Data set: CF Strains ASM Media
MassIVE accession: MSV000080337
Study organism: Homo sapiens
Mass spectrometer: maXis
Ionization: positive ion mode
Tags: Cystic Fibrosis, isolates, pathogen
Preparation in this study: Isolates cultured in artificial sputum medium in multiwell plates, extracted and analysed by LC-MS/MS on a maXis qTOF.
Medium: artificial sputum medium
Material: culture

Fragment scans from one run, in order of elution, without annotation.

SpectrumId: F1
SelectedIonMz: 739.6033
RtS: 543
Mz: [120.9674, 164.0099, 184.0732, 185.0768, 381.2978, 382.3002, 383.3065, 577.5120, 578.5243, 599.4964, 600.5014, 697.4773, 698.4766]
relInt: [61, 124, 255, 31, 1000, 165, 38, 84, 38, 62, 42, 67, 35]

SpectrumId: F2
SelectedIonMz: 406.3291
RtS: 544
Mz: [100.9545, 105.0726, 129.0692, 133.0975, 135.0816, 140.0804, 159.0902, 164.1112, 169.1274, 182.0862, 195.0885, 199.0229, 213.9715, 241.1607, 250.1866, 261.2192, 264.2641, 265.0111, 292.1632, 296.0290, 317.3022, 318.1703, 321.2519, 323.3253, 329.1598, 332.3302, 333.3239, 347.2576, 360.3164, 361.2008, 363.2893, 363.3309, 371.0252, 374.3139, 375.0950, 404.2054]
relInt: [466, 891, 1000, 932, 671, 767, 466, 644, 589, 603, 712, 658, 397, 521, 603, 452, 548, 452, 726, 589, 822, 466, 808, 562, 891, 699, 767, 370, 945, 466, 370, 712, 548, 466, 562, 534]

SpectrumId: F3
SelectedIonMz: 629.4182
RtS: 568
Mz: [87.0450, 139.0380, 157.1333, 175.1348, 184.0723, 189.1513, 203.1312, 212.0947, 223.0601, 227.1250, 258.1572, 261.1731, 266.1402, 267.1560, 280.1629, 280.2028, 289.2861, 292.7076, 293.1703, 293.2043, 295.8209, 308.1461, 309.0360, 309.1490, 314.2894, 319.2034, 355.0800, 358.6595, 364.2094, 371.1177, 456.3557, 541.9843, 568.4248, 569.4152, 626.5536, 627.4546]
relInt: [973, 523, 514, 725, 542, 486, 927, 651, 560, 596, 697, 716, 1000, 486, 514, 605, 550, 587, 587, 504, 578, 1000, 605, 899, 532, 523, 771, 670, 862, 578, 569, 542, 670, 624, 578, 615]

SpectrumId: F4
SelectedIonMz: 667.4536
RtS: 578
Mz: [99.0820, 146.1131, 196.1119, 200.1226, 203.1272, 211.1491, 211.2098, 252.2665, 253.0723, 261.1669, 263.1767, 264.2652, 282.2730, 322.1617, 323.1222, 336.1577, 337.2556, 385.2425, 391.2784, 496.2663, 515.3265, 552.3348, 578.3931, 607.2936, 619.6383, 629.4231, 630.6305, 631.6219, 646.5999, 648.6170, 649.6160, 664.4567, 665.3773, 665.4331, 665.4930, 667.4546]
relInt: [85, 77, 77, 190, 149, 81, 93, 81, 93, 116, 96, 138, 80, 85, 89, 102, 78, 77, 77, 147, 76, 100, 85, 86, 90, 84, 109, 81, 82, 153, 122, 158, 91, 229, 1000, 88]

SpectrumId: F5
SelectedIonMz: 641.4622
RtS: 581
Mz: [83.0874, 89.0637, 156.0438, 156.1059, 171.0668, 182.0831, 205.0887, 205.1637, 213.1120, 220.1306, 232.1342, 233.1299, 233.1682, 234.1502, 235.1485, 237.1218, 244.1309, 261.7499, 262.1451, 263.1456, 278.1349, 280.1543, 281.1581, 296.1493, 298.1642, 317.1804, 330.1672, 335.1958, 394.2605, 418.3351, 472.2568, 477.3184, 477.3791, 478.3220, 527.3129, 584.3890]
relInt: [189, 278, 202, 153, 191, 161, 186, 168, 156, 156, 291, 163, 176, 536, 406, 158, 523, 194, 467, 194, 324, 755, 352, 319, 773, 265, 153, 219, 176, 168, 237, 1000, 156, 421, 194, 247]

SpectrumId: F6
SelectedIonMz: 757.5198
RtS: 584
Mz: [184.0741, 185.0764, 757.5275]
relInt: [1000, 62, 40]

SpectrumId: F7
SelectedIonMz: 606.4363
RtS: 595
Mz: [99.0839, 115.0419, 121.1024, 172.1474, 190.1191, 193.1361, 217.1224, 218.1232, 228.2527, 230.1456, 231.1570, 234.1487, 235.1339, 236.1340, 239.1264, 258.1474, 258.2049, 264.2676, 265.1635, 276.1595, 298.1436, 304.1510, 322.1618, 323.1661, 336.1779, 336.2121, 364.1710, 365.1903, 382.1842, 434.2828, 435.2845, 437.4711, 467.4030, 494.3115, 604.4029, 606.4330]
relInt: [153, 158, 148, 182, 182, 144, 411, 144, 165, 151, 141, 196, 521, 263, 165, 577, 148, 266, 170, 971, 160, 167, 1000, 144, 510, 141, 285, 141, 187, 644, 282, 148, 201, 227, 201, 361]

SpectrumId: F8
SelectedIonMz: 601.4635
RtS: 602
Mz: [133.0839, 146.0265, 152.9822, 153.0560, 160.0495, 180.9902, 184.0787, 207.1815, 227.9584, 233.1499, 247.2368, 256.1328, 264.0769, 286.1904, 288.1914, 291.1891, 309.1790, 323.2969, 327.1938, 336.3213, 350.2425, 362.1500, 381.2688, 382.9008, 393.0691, 397.2261, 414.3153, 419.1565, 421.2534, 441.3378, 515.3542, 530.9340, 598.4829, 599.2174, 599.4149, 601.4666]
relInt: [144, 456, 93, 150, 97, 107, 132, 95, 97, 99, 97, 99, 99, 111, 105, 97, 124, 109, 95, 97, 105, 101, 111, 105, 126, 103, 101, 105, 186, 95, 97, 144, 101, 113, 148, 1000]

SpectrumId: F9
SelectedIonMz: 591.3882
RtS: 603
Mz: [97.0681, 107.0560, 123.0836, 166.0935, 185.0805, 193.0470, 194.0573, 195.0674, 213.0759, 214.0803, 247.2183, 251.0492, 264.2720, 309.3260, 310.3100, 311.3139, 327.3361, 367.1552, 377.2701, 387.2231, 417.2829, 419.2375, 421.3412, 460.2838, 479.2658, 480.2723, 481.2739, 482.2804, 482.3216, 531.3672, 532.3613, 546.3990, 561.8734, 588.5477, 589.3995, 591.3860]
relInt: [155, 208, 216, 183, 146, 292, 166, 222, 357, 326, 166, 157, 478, 334, 1000, 390, 230, 174, 160, 199, 160, 228, 157, 163, 275, 275, 326, 183, 155, 155, 326, 177, 152, 287, 194, 832]

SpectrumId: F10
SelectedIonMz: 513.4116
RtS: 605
Mz: [84.9623, 86.1021, 123.1166, 132.1179, 133.0884, 179.8794, 229.0733, 232.1373, 247.7935, 256.2379, 256.2666, 259.1193, 283.2723, 284.2635, 285.7670, 289.0933, 292.1330, 310.2566, 327.8235, 347.7583, 357.3167, 363.3313, 381.8397, 392.4586, 403.2112, 404.4216, 409.3617, 411.2783, 426.8001, 438.1907, 457.2647, 469.3605, 481.5009, 489.8198, 511.3492, 513.4124]
relInt: [23, 42, 29, 24, 24, 27, 23, 25, 19, 26, 29, 23, 26, 19, 47, 21, 20, 33, 27, 22, 32, 23, 28, 25, 21, 22, 21, 30, 26, 27, 27, 21, 21, 27, 20, 1000]

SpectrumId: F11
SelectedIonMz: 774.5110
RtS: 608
Mz: [137.1342, 146.9818, 184.0753, 195.0055, 200.0594, 203.1358, 255.1573, 277.2223, 281.1853, 285.0115, 295.1144, 307.1553, 318.1212, 334.1609, 336.3362, 338.2894, 341.3125, 352.1779, 362.2562, 371.1062, 405.2018, 416.2440, 517.6122, 630.5664, 659.5944, 666.3609, 712.4913, 713.5299, 713.6678, 714.4937, 715.4954, 716.4957, 772.0237, 772.4979, 772.6289, 774.5152]
relInt: [91, 81, 473, 88, 84, 98, 90, 88, 84, 105, 177, 101, 81, 286, 86, 83, 83, 136, 86, 90, 100, 101, 93, 83, 94, 83, 81, 83, 102, 135, 132, 94, 83, 257, 83, 1000]

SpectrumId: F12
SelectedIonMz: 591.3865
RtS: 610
Mz: [88.8854, 119.0134, 137.0579, 150.0678, 177.0483, 194.0873, 211.0592, 213.0759, 264.2721, 265.1103, 267.1203, 282.2824, 304.0099, 304.2629, 310.3096, 322.2144, 327.3349, 335.2228, 338.3416, 391.2932, 392.2926, 399.2838, 418.2306, 419.2372, 424.2955, 479.2630, 480.2544, 481.2786, 482.2855, 531.3649, 533.3789, 563.1215, 588.4243, 588.5518, 589.5560, 591.3851]
relInt: [119, 108, 108, 136, 107, 107, 127, 335, 201, 110, 156, 143, 113, 112, 603, 105, 390, 186, 103, 103, 125, 101, 191, 119, 101, 455, 129, 141, 110, 179, 132, 122, 125, 191, 107, 1000]

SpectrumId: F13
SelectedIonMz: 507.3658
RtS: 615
Mz: [80.0998, 89.0619, 98.9870, 105.0679, 111.1126, 113.1354, 115.0761, 127.1525, 130.0855, 137.1343, 149.0146, 177.1123, 221.0784, 224.8778, 226.2153, 254.2556, 255.2526, 265.2705, 271.2808, 280.2773, 282.2769, 313.2824, 320.1383, 343.8218, 362.3169, 395.2459, 396.2531, 412.2710, 417.2423, 419.3646, 449.2917, 504.2969, 505.2903, 505.3416, 505.3605, 507.3646]
relInt: [130, 111, 113, 107, 125, 123, 119, 123, 152, 111, 128, 130, 144, 105, 142, 169, 105, 121, 109, 103, 193, 123, 123, 128, 142, 167, 103, 134, 125, 148, 121, 103, 113, 136, 198, 1000]

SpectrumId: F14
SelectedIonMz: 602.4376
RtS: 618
Mz: [133.1043, 136.1256, 144.0871, 161.0595, 163.0764, 169.0473, 205.0866, 207.0655, 225.0755, 226.1192, 227.0885, 236.1490, 314.2713, 321.2768, 322.2882, 339.2998, 360.1853, 361.2298, 376.1802, 378.1907, 430.2537, 433.2469, 450.3364, 488.2967, 489.3104, 490.3138, 491.3152, 492.3302, 493.2683, 544.3632, 545.3804, 546.3804, 600.4226, 600.4855, 600.6095, 602.4376]
relInt: [29, 26, 32, 47, 26, 38, 35, 81, 83, 27, 41, 31, 28, 26, 42, 39, 26, 27, 33, 33, 26, 43, 26, 146, 38, 182, 153, 27, 35, 30, 30, 27, 138, 25, 28, 1000]

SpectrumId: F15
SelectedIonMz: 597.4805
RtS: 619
Mz: [88.0217, 106.9160, 117.0590, 150.0849, 156.0684, 156.1230, 163.1170, 165.0905, 167.0656, 190.1234, 192.1397, 194.9080, 218.1179, 252.1208, 262.1056, 264.1261, 264.2689, 265.1306, 265.2805, 280.1169, 282.1304, 288.2048, 299.1427, 309.1754, 310.3141, 327.3315, 332.2976, 359.1712, 371.3469, 376.1674, 377.1769, 483.3036, 488.2952, 489.3012, 491.5675, 553.8393]
relInt: [230, 226, 272, 223, 230, 260, 245, 487, 234, 498, 445, 226, 370, 219, 521, 1000, 672, 336, 215, 336, 607, 208, 211, 223, 374, 313, 249, 219, 211, 226, 215, 245, 589, 257, 215, 215]

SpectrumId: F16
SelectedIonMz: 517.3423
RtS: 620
Mz: [97.0621, 122.0535, 132.9829, 139.0378, 147.1172, 191.1095, 232.0129, 232.1795, 237.1123, 250.1460, 251.0462, 252.0449, 253.0452, 260.1665, 267.1642, 281.1283, 306.2325, 306.8241, 307.1081, 308.1121, 309.1193, 319.6720, 363.1725, 363.2166, 364.1730, 365.1790, 382.1736, 403.3627, 419.2296, 419.3035, 420.2372, 475.2988, 515.3486, 515.4348, 515.5153, 517.3396]
relInt: [66, 57, 50, 54, 61, 65, 59, 53, 53, 77, 597, 95, 70, 55, 54, 50, 57, 57, 1000, 195, 80, 59, 665, 57, 337, 85, 49, 52, 304, 61, 75, 51, 225, 73, 57, 51]

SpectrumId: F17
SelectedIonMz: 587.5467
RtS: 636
Mz: [86.0983, 99.0797, 109.0995, 111.1186, 132.9850, 163.1118, 189.1236, 198.8658, 208.1409, 211.0648, 221.1488, 265.0724, 269.9035, 301.1468, 306.2809, 309.2310, 323.3000, 334.3048, 348.0728, 371.2432, 396.4178, 397.1662, 418.3993, 441.2830, 458.3060, 471.4033, 475.1787, 497.4951, 531.2512, 539.5378, 547.3740, 568.4977, 584.6161, 585.4708, 585.6115, 587.5471]
relInt: [122, 113, 104, 112, 117, 90, 119, 130, 101, 95, 99, 113, 95, 91, 97, 99, 108, 139, 124, 93, 84, 128, 91, 86, 84, 97, 90, 108, 148, 124, 88, 93, 165, 163, 86, 1000]

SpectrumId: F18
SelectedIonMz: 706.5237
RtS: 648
Mz: [94.1101, 95.0884, 111.0769, 135.1187, 182.0239, 184.0741, 186.0745, 231.0935, 233.1712, 267.3366, 290.1398, 297.1076, 306.1352, 334.3194, 339.2904, 350.1868, 418.2590, 439.2774, 482.2737, 483.2716, 510.8413, 534.3887, 551.3210, 563.5033, 564.5120, 567.0397, 594.4053, 595.3992, 596.3986, 613.5599, 635.4364, 645.4717, 646.4577, 647.4758, 704.9668, 706.5224]
relInt: [162, 150, 131, 122, 131, 1000, 122, 133, 141, 116, 146, 127, 186, 116, 137, 133, 131, 141, 236, 122, 120, 133, 124, 141, 173, 152, 532, 181, 131, 120, 116, 207, 118, 120, 137, 654]

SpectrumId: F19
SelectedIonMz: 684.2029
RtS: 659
Mz: [147.0671, 149.0436, 167.0555, 207.0298, 221.0840, 225.0441, 226.0440, 227.0386, 239.0962, 240.0974, 241.0953, 281.0539, 285.0109, 295.1105, 299.0635, 300.0601, 341.0170, 342.0203, 343.0170, 355.0704, 356.0673, 357.0699, 359.0278, 360.0291, 361.0226, 362.0358, 373.0827, 400.9848, 419.0021, 419.9981, 429.0879, 430.0897, 430.1476, 431.0850, 476.0127, 477.0034]
relInt: [97, 361, 276, 211, 433, 457, 198, 159, 563, 251, 95, 162, 258, 150, 358, 229, 167, 198, 107, 893, 200, 408, 1000, 240, 353, 151, 94, 146, 151, 103, 668, 390, 97, 363, 97, 138]

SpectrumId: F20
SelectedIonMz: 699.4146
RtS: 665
Mz: [117.0892, 120.9711, 131.0575, 151.1462, 175.1335, 178.9262, 184.0720, 248.1722, 263.2377, 265.2508, 265.2807, 282.2883, 301.1610, 305.1482, 311.2973, 311.3219, 312.2977, 317.2104, 325.2012, 349.2314, 350.2686, 363.1638, 482.3735, 503.2854, 541.4980, 571.4409, 577.5319, 585.0593, 604.5332, 631.4955, 655.0427, 659.5326, 676.0062, 696.4827, 696.6910, 699.4135]
relInt: [79, 66, 128, 90, 100, 110, 230, 69, 77, 72, 77, 67, 70, 70, 63, 75, 67, 85, 66, 69, 73, 138, 72, 65, 65, 82, 75, 76, 69, 95, 66, 73, 73, 126, 85, 1000]

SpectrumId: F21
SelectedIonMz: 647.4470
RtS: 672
Mz: [95.0844, 109.1036, 153.8536, 161.0795, 193.1579, 211.0616, 213.0751, 214.0795, 233.0433, 252.2666, 257.1878, 262.2553, 264.2682, 265.2690, 280.2666, 282.2781, 338.2411, 347.2907, 362.1834, 364.1903, 379.2138, 423.1966, 474.2870, 475.2985, 476.3116, 477.3607, 535.3259, 535.3784, 536.3177, 537.3445, 585.5079, 588.4321, 590.4409, 591.3643, 628.5975, 647.4465]
relInt: [91, 97, 82, 87, 94, 315, 83, 89, 101, 82, 101, 188, 725, 247, 94, 215, 82, 83, 104, 89, 102, 106, 109, 131, 94, 117, 258, 84, 99, 169, 94, 181, 132, 93, 94, 1000]

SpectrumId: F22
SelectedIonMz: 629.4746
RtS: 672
Mz: [89.0616, 90.9816, 110.1005, 113.9421, 147.1140, 166.0598, 211.0330, 213.0759, 235.0900, 240.0597, 244.1672, 255.0836, 263.2437, 266.2744, 277.2054, 292.2819, 315.1879, 317.2085, 318.2108, 337.2726, 351.2993, 368.1930, 374.2289, 375.2564, 377.1572, 410.3750, 443.2477, 505.3202, 508.0496, 517.3759, 550.3823, 588.9883, 590.4897, 593.5513, 626.4675, 629.4688]
relInt: [134, 104, 99, 112, 119, 137, 115, 104, 84, 90, 95, 121, 86, 112, 145, 130, 108, 220, 106, 108, 128, 126, 86, 115, 88, 97, 110, 84, 81, 99, 108, 139, 104, 95, 86, 1000]

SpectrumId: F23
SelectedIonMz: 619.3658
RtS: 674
Mz: [80.9450, 124.1176, 205.0921, 236.2405, 262.2523, 264.2657, 280.2553, 283.2806, 287.2592, 288.1876, 290.9207, 310.8375, 331.9459, 333.9953, 337.2729, 339.2911, 345.8474, 351.9631, 371.1780, 380.2325, 380.4109, 393.9815, 395.9648, 413.9773, 415.9712, 455.9767, 465.3930, 490.3029, 535.4084, 539.9971, 552.1699, 555.5148, 558.0252, 588.5446, 616.5034, 619.3702]
relInt: [182, 241, 175, 172, 595, 190, 208, 237, 219, 226, 215, 204, 175, 204, 219, 288, 223, 237, 226, 172, 201, 274, 172, 172, 230, 197, 168, 208, 175, 372, 226, 208, 179, 248, 215, 1000]

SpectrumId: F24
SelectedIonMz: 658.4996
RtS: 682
Mz: [109.0994, 121.0255, 161.0693, 161.0870, 163.1142, 177.0920, 191.8973, 193.0528, 207.0552, 225.0745, 227.0974, 241.0946, 248.2030, 266.1323, 270.1940, 299.1904, 317.2068, 334.3004, 416.2313, 432.2394, 433.2435, 434.2523, 489.3283, 544.3560, 545.3555, 546.3738, 547.3831, 548.3713, 549.3492, 600.3651, 601.4272, 601.4454, 655.4879, 656.4852, 656.5983, 658.4999]
relInt: [36, 35, 36, 32, 38, 37, 33, 35, 32, 135, 34, 31, 31, 34, 40, 32, 51, 43, 60, 73, 32, 91, 41, 78, 36, 180, 136, 39, 60, 32, 47, 30, 183, 248, 42, 1000]

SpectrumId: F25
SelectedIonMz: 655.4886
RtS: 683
Mz: [85.1217, 93.0696, 163.1144, 190.1207, 192.1370, 197.1456, 225.0786, 225.1089, 227.0976, 227.9762, 236.1734, 264.1218, 264.1526, 265.1312, 265.2731, 282.1401, 317.2052, 322.2715, 326.2161, 337.2548, 337.2840, 339.2839, 349.2458, 375.3143, 429.6600, 432.2253, 434.2570, 450.0705, 522.9794, 544.3721, 544.5825, 546.3738, 547.3809, 653.3387, 653.4098, 655.4904]
relInt: [125, 97, 131, 212, 251, 109, 155, 97, 97, 94, 129, 546, 131, 193, 107, 123, 271, 102, 118, 109, 102, 139, 101, 110, 96, 112, 211, 97, 117, 201, 107, 730, 125, 137, 125, 1000]

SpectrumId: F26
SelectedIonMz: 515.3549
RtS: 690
Mz: [86.9584, 105.0723, 120.0831, 166.0833, 167.1019, 177.1044, 203.1785, 209.0401, 215.1396, 221.1435, 244.0593, 256.2286, 256.2668, 256.8304, 265.0991, 283.2620, 290.7928, 309.2879, 318.7917, 336.8019, 353.8011, 363.7828, 389.0092, 408.8033, 411.2690, 427.2705, 457.2737, 469.3182, 471.2924, 474.2662, 475.2667, 489.8204, 509.9573, 512.3932, 512.5237, 515.3535]
relInt: [161, 161, 115, 142, 131, 129, 115, 153, 121, 145, 188, 131, 182, 142, 137, 169, 91, 113, 94, 212, 123, 96, 110, 158, 139, 166, 185, 94, 129, 96, 131, 107, 196, 142, 113, 1000]

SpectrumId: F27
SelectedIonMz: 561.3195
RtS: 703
Mz: [116.0839, 153.0500, 174.8089, 180.7884, 223.1742, 235.0553, 247.0414, 256.2647, 262.2531, 264.2588, 282.2760, 282.3142, 283.2837, 298.2957, 299.3300, 310.3065, 327.8031, 342.3500, 353.1894, 396.4473, 413.1158, 438.5247, 458.2907, 473.1633, 473.2714, 489.7944, 503.2971, 503.3979, 515.3101, 516.3021, 516.3414, 558.4957, 558.5615, 559.3787, 559.5180, 561.3209]
relInt: [149, 149, 100, 183, 120, 186, 120, 189, 140, 178, 249, 160, 143, 120, 146, 146, 115, 129, 132, 106, 178, 140, 100, 203, 117, 115, 146, 109, 536, 152, 117, 112, 106, 742, 458, 1000]

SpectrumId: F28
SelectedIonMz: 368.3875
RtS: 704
Mz: [88.0754, 97.0989, 100.0771, 102.0937, 105.0737, 119.0824, 133.0946, 144.1390, 162.0619, 165.1128, 186.1033, 203.0468, 214.2179, 298.3065, 312.3418, 324.2396, 324.3232, 325.3261, 350.3971, 366.3784, 366.8808, 368.3834]
relInt: [106, 112, 95, 132, 106, 87, 91, 159, 98, 95, 93, 102, 55, 110, 95, 134, 81, 115, 91, 81, 74, 1000]

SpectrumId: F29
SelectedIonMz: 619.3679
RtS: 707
Mz: [90.9800, 140.0762, 142.0807, 151.0904, 152.1159, 169.1951, 193.0012, 193.1255, 233.1717, 264.2654, 264.2972, 265.1770, 269.0365, 332.2153, 339.2412, 362.2984, 373.9690, 393.9714, 412.8852, 429.2825, 477.9843, 496.3315, 505.3356, 521.3645, 527.3457, 540.0189, 543.5134, 546.8924, 551.4250, 559.0083, 571.4850, 574.3636, 575.4169, 594.4160, 617.4618, 619.3684]
relInt: [160, 140, 160, 194, 154, 157, 149, 166, 189, 234, 131, 146, 131, 137, 154, 171, 126, 174, 131, 157, 186, 166, 126, 206, 154, 143, 131, 151, 146, 126, 131, 129, 131, 260, 151, 1000]

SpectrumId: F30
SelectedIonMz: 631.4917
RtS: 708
Mz: [71.8772, 95.0866, 129.0650, 175.1423, 276.9119, 277.2196, 283.2560, 291.1964, 293.2263, 313.2769, 313.3072, 314.2733, 319.2267, 319.2889, 320.2260, 321.2408, 324.0735, 330.1928, 338.2824, 375.2572, 390.3826, 425.4071, 437.6962, 445.3357, 474.3063, 503.3263, 522.2905, 530.3818, 531.3655, 583.5129, 593.4902, 628.5959, 629.2938, 629.4686, 629.5930, 631.4904]
relInt: [49, 52, 57, 61, 62, 55, 58, 56, 58, 95, 59, 79, 151, 48, 88, 114, 51, 48, 56, 49, 49, 49, 58, 53, 69, 58, 54, 58, 75, 58, 50, 50, 51, 55, 61, 1000]

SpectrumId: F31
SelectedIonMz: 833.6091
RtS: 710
Mz: [184.0757, 193.0861, 203.1356, 205.1975, 206.1525, 221.0778, 222.0928, 232.0642, 233.1799, 235.1571, 239.1889, 244.0306, 248.9742, 249.0801, 250.0877, 251.1337, 267.0887, 268.0745, 284.2261, 303.1055, 353.2342, 355.1736, 360.0304, 399.2328, 438.2732, 472.5520, 547.3181, 549.3243, 619.5016, 659.3326, 826.7960, 829.6220, 830.6301, 831.5907, 831.7075, 833.6087]
relInt: [103, 87, 73, 76, 77, 59, 95, 76, 99, 65, 85, 64, 104, 92, 76, 79, 235, 59, 65, 65, 63, 68, 59, 61, 63, 67, 59, 69, 68, 65, 61, 69, 88, 381, 79, 1000]

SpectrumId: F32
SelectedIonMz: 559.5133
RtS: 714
Mz: [93.0713, 115.0820, 134.1011, 161.1372, 200.8522, 218.9191, 242.2849, 262.2475, 264.2698, 265.2624, 287.2261, 336.3274, 346.2387, 353.3545, 395.4004, 396.2230, 414.9575, 428.3826, 449.4582, 457.6838, 467.0060, 467.3024, 469.3113, 479.3423, 489.5012, 499.3846, 513.4981, 515.3212, 516.3267, 517.3748, 519.4160, 538.4843, 556.5731, 557.3565, 557.4496, 559.5087]
relInt: [232, 396, 348, 244, 244, 238, 329, 262, 250, 268, 354, 287, 274, 323, 268, 226, 311, 317, 402, 463, 280, 274, 305, 220, 335, 244, 280, 232, 232, 213, 354, 262, 262, 305, 372, 1000]

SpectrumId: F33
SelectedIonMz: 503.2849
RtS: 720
Mz: [107.0894, 125.0949, 129.1379, 174.9952, 184.8844, 225.1324, 278.8848, 292.0836, 296.8079, 331.1847, 358.1797, 371.1617, 371.2153, 373.2480, 377.1292, 377.9983, 381.2982, 395.3212, 399.2343, 401.2441, 403.1018, 403.2534, 411.2686, 414.2976, 415.4394, 443.3389, 457.0080, 457.2784, 457.3481, 458.2795, 463.4002, 501.3103, 501.3576, 501.3987, 501.4438, 503.2836]
relInt: [77, 93, 118, 87, 93, 103, 99, 87, 95, 128, 95, 108, 107, 108, 73, 122, 81, 67, 101, 99, 122, 85, 93, 124, 108, 85, 73, 97, 79, 79, 71, 108, 142, 120, 75, 1000]

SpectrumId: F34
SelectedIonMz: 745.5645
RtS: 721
Mz: [108.9693, 109.1001, 119.0899, 137.1370, 167.0920, 177.0519, 185.1138, 195.0005, 203.1279, 239.0610, 241.0661, 243.2314, 264.2782, 265.2681, 273.1904, 391.1812, 467.1426, 507.4074, 530.5880, 600.5051, 603.5339, 604.5327, 619.4752, 629.5496, 633.4391, 644.5460, 661.0114, 684.5063, 698.5523, 701.4944, 702.4338, 716.0350, 741.6454, 742.5316, 743.6479, 745.5611]
relInt: [123, 102, 123, 109, 140, 144, 114, 100, 126, 156, 114, 130, 137, 114, 121, 109, 123, 100, 102, 102, 186, 193, 109, 126, 170, 133, 130, 112, 128, 109, 114, 146, 112, 144, 146, 1000]

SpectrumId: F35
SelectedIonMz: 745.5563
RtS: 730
Mz: [87.0455, 95.0517, 121.0675, 121.1025, 156.9889, 164.0121, 175.1337, 176.1321, 177.1175, 195.0694, 229.1397, 239.0573, 241.0623, 257.0724, 264.8562, 285.2432, 376.9459, 380.7609, 482.3303, 491.3876, 521.3096, 605.5529, 607.5714, 619.5197, 620.5723, 633.4316, 634.4425, 638.3969, 688.6088, 689.4802, 703.4388, 711.3806, 743.4562, 743.5502, 743.5830, 745.5579]
relInt: [68, 73, 78, 69, 86, 75, 68, 69, 85, 67, 81, 85, 71, 69, 77, 77, 82, 75, 65, 69, 73, 133, 85, 148, 69, 188, 86, 75, 71, 71, 81, 91, 77, 65, 85, 1000]

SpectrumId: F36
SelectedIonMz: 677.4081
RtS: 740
Mz: [140.1436, 213.1837, 215.1649, 219.7494, 227.1750, 233.1704, 247.2391, 264.2665, 265.2726, 272.9684, 282.2919, 292.2910, 296.0181, 303.1815, 310.9738, 348.9592, 349.2972, 371.2388, 386.9674, 439.2051, 439.3884, 443.1340, 451.3230, 491.2799, 561.4958, 591.5036, 602.3729, 611.5407, 629.5751, 642.6202, 661.4617, 661.6304, 663.5953, 674.5474, 675.4873, 677.4077]
relInt: [141, 105, 124, 114, 129, 105, 98, 240, 126, 117, 109, 100, 112, 141, 143, 98, 102, 105, 117, 107, 119, 114, 90, 90, 98, 119, 107, 117, 114, 107, 141, 98, 93, 98, 102, 1000]

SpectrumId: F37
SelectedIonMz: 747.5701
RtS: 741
Mz: [101.0705, 117.0979, 195.0387, 237.0054, 239.2386, 291.2164, 328.1907, 339.2919, 341.2022, 360.2084, 443.3198, 447.3595, 474.2830, 475.4049, 491.3390, 492.2559, 521.3077, 604.5389, 605.5433, 619.5172, 619.5496, 635.4534, 635.6121, 636.4543, 649.5143, 679.2303, 684.6029, 691.5262, 700.4537, 709.0073, 743.2843, 743.5782, 744.5894, 745.5551, 745.7068, 747.5712]
relInt: [112, 105, 144, 142, 102, 142, 140, 109, 114, 100, 102, 109, 123, 121, 102, 116, 170, 274, 184, 170, 130, 193, 130, 142, 135, 112, 172, 184, 102, 119, 116, 119, 153, 670, 102, 1000]

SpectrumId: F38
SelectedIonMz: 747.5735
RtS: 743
Mz: [132.0359, 153.1695, 175.1365, 203.1191, 225.1375, 242.2832, 248.2479, 308.3030, 313.3074, 333.9675, 371.8423, 381.3045, 410.1873, 411.2025, 523.3173, 557.4723, 558.0216, 575.5121, 579.5106, 589.4731, 598.1292, 603.5365, 615.4780, 618.9794, 620.5376, 633.4319, 635.4468, 636.4441, 637.4084, 732.9897, 741.9833, 742.4382, 743.6411, 745.5602, 745.6428, 747.5756]
relInt: [109, 79, 109, 92, 81, 92, 154, 86, 86, 143, 109, 102, 117, 102, 88, 79, 100, 95, 114, 81, 78, 155, 90, 128, 105, 133, 117, 98, 97, 85, 86, 78, 95, 502, 114, 1000]

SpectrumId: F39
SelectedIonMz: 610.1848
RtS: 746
Mz: [79.0624, 87.0473, 124.0847, 148.0621, 149.0463, 218.0445, 221.0802, 222.0854, 223.0898, 225.0388, 239.0943, 240.0960, 264.2633, 266.9988, 268.0036, 281.0522, 283.0558, 285.0093, 286.0106, 297.0222, 299.0629, 300.0608, 303.0167, 313.1136, 327.2386, 354.8524, 355.0682, 356.0695, 356.1343, 357.0664, 358.0729, 372.0911, 374.0838, 400.9953, 418.9973, 607.3279]
relInt: [133, 166, 139, 114, 166, 114, 277, 166, 129, 112, 198, 158, 206, 114, 125, 191, 112, 378, 154, 125, 1000, 121, 118, 116, 121, 118, 952, 212, 137, 333, 166, 154, 114, 179, 256, 114]

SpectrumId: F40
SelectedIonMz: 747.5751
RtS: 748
Mz: [115.0826, 160.9817, 206.8930, 210.8807, 215.1426, 228.2020, 277.2262, 297.0601, 319.3280, 360.2126, 398.3925, 430.2837, 439.2031, 443.3831, 459.9728, 475.0328, 497.0135, 519.0247, 547.5059, 561.4451, 561.4875, 603.4887, 603.5215, 605.5410, 606.5398, 619.5184, 623.5425, 635.4446, 636.4546, 649.4138, 655.1609, 700.5067, 735.9902, 745.4679, 745.5627, 747.5741]
relInt: [85, 61, 55, 96, 59, 54, 55, 52, 50, 54, 55, 50, 69, 54, 71, 52, 71, 64, 50, 58, 69, 59, 80, 127, 111, 77, 52, 103, 55, 64, 50, 60, 64, 54, 189, 1000]
